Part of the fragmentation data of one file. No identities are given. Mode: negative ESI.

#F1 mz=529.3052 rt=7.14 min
{"m_z": [529.3054], "intensity": [1000]}

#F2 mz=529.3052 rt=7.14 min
{"m_z": [529.3060,96.9601], "intensity": [1000,133]}

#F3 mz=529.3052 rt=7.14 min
{"m_z": [529.3060,96.9602], "intensity": [1000,188]}

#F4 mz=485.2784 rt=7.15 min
{"m_z": [485.2796,96.9603], "intensity": [1000,154]}

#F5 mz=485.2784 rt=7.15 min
{"m_z": [485.2789,96.9602], "intensity": [1000,160]}

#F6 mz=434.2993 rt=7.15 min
{"m_z": [327.2905,116.9284,115.9206,271.2279,328.2938,134.8946,112.9855,144.9233,99.9257,311.2228,285.2435,117.9286,100.9335,337.2054,434.2993,409.2358,136.8915,339.1999,427.2154,331.2278,272.2312,413.3270,412.2703,114.9340,307.1949,427.2851,400.3067,355.2853,393.2680,313.2384,329.2967,113.9261,371.2439,371.3164,132.9233], "intensity": [1000,647,501,223,214,176,112,100,91,85,82,76,70,59,57,53,53,51,43,41,37,35,33,32,32,31,30,30,30,28,27,24,23,21,20]}

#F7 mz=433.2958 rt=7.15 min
{"m_z": [433.2955,343.3008,345.3164,152.9960,78.9590,389.3062,329.2852,95.0503], "intensity": [1000,293,250,149,121,113,91,87]}

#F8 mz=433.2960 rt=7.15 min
{"m_z": [433.2967,152.9960,389.3066,345.3164,78.9590,343.3005,171.0067], "intensity": [1000,563,228,112,99,26,22]}

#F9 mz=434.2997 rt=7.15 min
{"m_z": [434.2989,390.3100,152.9960,346.3199,78.9590,153.9995], "intensity": [1000,207,192,98,43,33]}

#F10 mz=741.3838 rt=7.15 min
{"m_z": [741.3840], "intensity": [1000]}

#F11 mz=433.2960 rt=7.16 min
{"m_z": [433.2946,152.9960,389.3065,345.3165,78.9591,343.3014,227.0480], "intensity": [1000,313,200,155,73,44,27]}

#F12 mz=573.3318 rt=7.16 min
{"m_z": [573.3318], "intensity": [1000]}

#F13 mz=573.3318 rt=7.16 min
{"m_z": [573.3324,96.9602], "intensity": [1000,196]}

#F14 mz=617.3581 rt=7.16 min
{"m_z": [617.3582], "intensity": [1000]}

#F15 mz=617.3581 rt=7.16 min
{"m_z": [617.3583,96.9602], "intensity": [1000,176]}

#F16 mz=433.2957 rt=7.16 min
{"m_z": [152.9956,433.2953,78.9588,389.3065,345.3163,227.0478,171.0060], "intensity": [1000,658,205,156,74,34,34]}

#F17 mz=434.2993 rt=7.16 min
{"m_z": [434.2998,152.9960,390.3098,78.9590,346.3196,153.9994], "intensity": [1000,510,213,119,97,84]}

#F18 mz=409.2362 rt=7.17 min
{"m_z": [409.2362], "intensity": [1000]}

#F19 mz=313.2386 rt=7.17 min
{"m_z": [225.2227,313.2391], "intensity": [1000,189]}

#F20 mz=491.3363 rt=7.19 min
{"m_z": [445.3330,152.9961,427.3222], "intensity": [1000,470,379]}

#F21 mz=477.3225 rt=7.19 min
{"m_z": [477.3283,59.0135,459.3130,281.2489,159.0666,317.2487], "intensity": [1000,697,333,262,230,222]}

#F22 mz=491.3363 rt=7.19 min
{"m_z": [445.3328], "intensity": [1000]}

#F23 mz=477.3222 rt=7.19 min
{"m_z": [59.0135], "intensity": [1000]}

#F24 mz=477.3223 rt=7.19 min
{"m_z": [477.3223,473.3270], "intensity": [1000,194]}

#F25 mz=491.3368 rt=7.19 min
{"m_z": [491.3379], "intensity": [1000]}

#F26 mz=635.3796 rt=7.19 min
{"m_z": [116.9285,115.9207,409.2362,134.8947,327.2906,112.9856,635.3803,568.3623,144.9234,99.9258,603.3309,136.8916,477.3225,485.2787,606.3781,339.1999,491.3379,410.2396,100.9336,117.9287,529.3050,441.3012,285.2436,435.2520,433.2961,328.2940,459.3122,455.2808,610.3388,271.2280,573.3317,473.2911,313.2386,569.3654,114.9341,370.2962], "intensity": [1000,845,468,458,410,240,209,186,173,168,154,147,136,129,124,116,115,110,107,107,104,102,101,97,88,87,86,83,79,65,59,59,55,55,54,53]}

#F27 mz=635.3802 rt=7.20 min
{"m_z": [635.3843,199.1340], "intensity": [1000,136]}

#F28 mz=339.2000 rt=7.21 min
{"m_z": [339.2006,295.2643], "intensity": [1000,103]}

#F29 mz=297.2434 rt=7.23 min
{"m_z": [297.2437,183.0124], "intensity": [1000,148]}

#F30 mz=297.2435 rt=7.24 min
{"m_z": [297.2436,251.2381], "intensity": [1000,136]}

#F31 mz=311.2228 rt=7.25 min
{"m_z": [311.2228,307.2279], "intensity": [1000,168]}

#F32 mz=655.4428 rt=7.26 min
{"m_z": [429.3008,655.4429,430.3042,431.3049,425.3064], "intensity": [1000,722,289,42,35]}

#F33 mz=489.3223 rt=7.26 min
{"m_z": [489.3224], "intensity": [1000]}

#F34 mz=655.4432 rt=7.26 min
{"m_z": [655.4446], "intensity": [1000]}

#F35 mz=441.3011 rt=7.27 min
{"m_z": [441.3043,323.2747,413.3068,69.0344,423.2914], "intensity": [1000,450,70,43,39]}

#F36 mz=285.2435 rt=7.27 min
{"m_z": [285.2435], "intensity": [1000]}

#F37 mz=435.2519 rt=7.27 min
{"m_z": [152.9959,435.2476,319.2836,78.9589,171.0066], "intensity": [1000,566,172,120,56]}

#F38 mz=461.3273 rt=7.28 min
{"m_z": [461.3304,59.0136,417.3398,159.0661], "intensity": [1000,698,450,91]}

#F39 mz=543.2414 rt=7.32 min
{"m_z": [543.2422,116.9285,99.9258,115.9207,416.1661,525.2309,386.1551], "intensity": [1000,294,170,118,99,80,25]}

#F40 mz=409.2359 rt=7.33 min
{"m_z": [409.2357], "intensity": [1000]}
